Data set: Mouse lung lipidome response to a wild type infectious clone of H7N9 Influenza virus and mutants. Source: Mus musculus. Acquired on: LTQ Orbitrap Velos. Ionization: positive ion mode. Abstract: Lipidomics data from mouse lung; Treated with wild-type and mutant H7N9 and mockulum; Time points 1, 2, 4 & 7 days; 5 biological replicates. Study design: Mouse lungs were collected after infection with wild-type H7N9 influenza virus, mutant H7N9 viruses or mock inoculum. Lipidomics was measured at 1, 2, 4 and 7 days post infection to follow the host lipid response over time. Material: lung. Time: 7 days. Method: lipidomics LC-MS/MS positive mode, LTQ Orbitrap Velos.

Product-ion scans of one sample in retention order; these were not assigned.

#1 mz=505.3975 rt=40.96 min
281.1733 (6); 282.2588 (4); 308.2074 (3); 407.4246 (9); 417.0655 (9); 420.6603 (3); 424.2366 (3); 428.3185 (3); 432.8632 (3); 442.3313 (4); 443.4048 (3); 459.3348 (13); 460.4058 (100); 471.3585 (5); 487.3952 (45); 489.1506 (7); 497.3037 (19)

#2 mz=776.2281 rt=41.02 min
183.9628 (53); 281.0312 (27); 297.1045 (10); 340.8882 (9); 354.9904 (33); 371.1024 (38); 390.4360 (12); 392.2097 (18); 429.1037 (33); 445.0477 (36); 503.1537 (70); 519.1370 (29); 591.5461 (65); 717.4965 (45); 739.7437 (11); 741.1173 (100); 757.7056 (19); 758.6595 (45)

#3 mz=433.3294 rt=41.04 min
85.1032 (22); 127.0441 (50); 141.0689 (59); 148.9637 (20); 275.0305 (100); 289.0524 (88); 293.1782 (31); 307.1352 (23); 318.9952 (5); 320.8481 (33); 322.9036 (21); 345.1367 (3); 388.0862 (3); 415.3281 (18); 416.2556 (3)

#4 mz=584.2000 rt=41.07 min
237.0523 (17); 238.0390 (7); 239.0327 (12); 373.0875 (5); 535.1156 (100); 535.8083 (4)

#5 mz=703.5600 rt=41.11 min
184.0179 (100); 184.9844 (27); 185.9915 (10); 685.5284 (18)

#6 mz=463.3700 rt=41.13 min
99.0269 (31); 141.0511 (50); 142.0334 (36); 156.0951 (38); 290.1934 (45); 291.2032 (49); 295.0444 (25); 304.2130 (42); 305.1539 (52); 308.1320 (34); 309.2115 (32); 322.1692 (31); 323.2404 (30); 333.1412 (31); 351.1394 (81); 445.3702 (56); 446.1240 (100); 463.3735 (37)

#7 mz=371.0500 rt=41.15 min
128.9598 (14); 146.9732 (10); 194.9358 (20); 241.0656 (15); 259.1081 (47); 294.9226 (13); 310.9157 (9); 325.2986 (5); 326.1214 (4); 328.9588 (100); 353.0067 (28); 355.0028 (35)

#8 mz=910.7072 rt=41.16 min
104.1012 (3); 118.8533 (3); 175.1765 (4); 184.0718 (4); 208.9862 (3); 283.0178 (100); 284.0205 (19); 335.0064 (4); 452.3670 (4); 452.4203 (4); 503.5023 (4); 551.8450 (4); 627.5208 (6); 628.5389 (21); 650.5214 (9); 850.4977 (13)

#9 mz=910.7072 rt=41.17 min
282.9624 (30); 283.9586 (13); 628.6592 (23); 649.5458 (16); 650.5918 (100); 651.5856 (13); 723.5050 (8); 725.6208 (17); 792.7297 (7); 823.6039 (20); 825.5430 (7); 826.6593 (7); 850.6132 (19); 851.5294 (10); 852.6997 (9); 853.5398 (12); 874.9635 (7); 892.5634 (18)

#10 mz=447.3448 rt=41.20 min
141.0691 (50); 149.0110 (10); 289.1094 (100); 307.1985 (20)

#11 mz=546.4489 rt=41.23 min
361.3134 (5); 447.3279 (100); 483.3873 (5); 486.3155 (4); 501.1142 (4); 528.4822 (14); 529.5001 (29)

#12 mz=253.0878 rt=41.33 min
109.0701 (3); 111.1154 (4); 125.0946 (4); 153.0316 (4); 169.0756 (6); 193.0079 (15); 195.0253 (70); 197.0988 (10); 211.0072 (88); 212.0139 (6); 217.2351 (16); 225.2830 (5); 235.2004 (100)
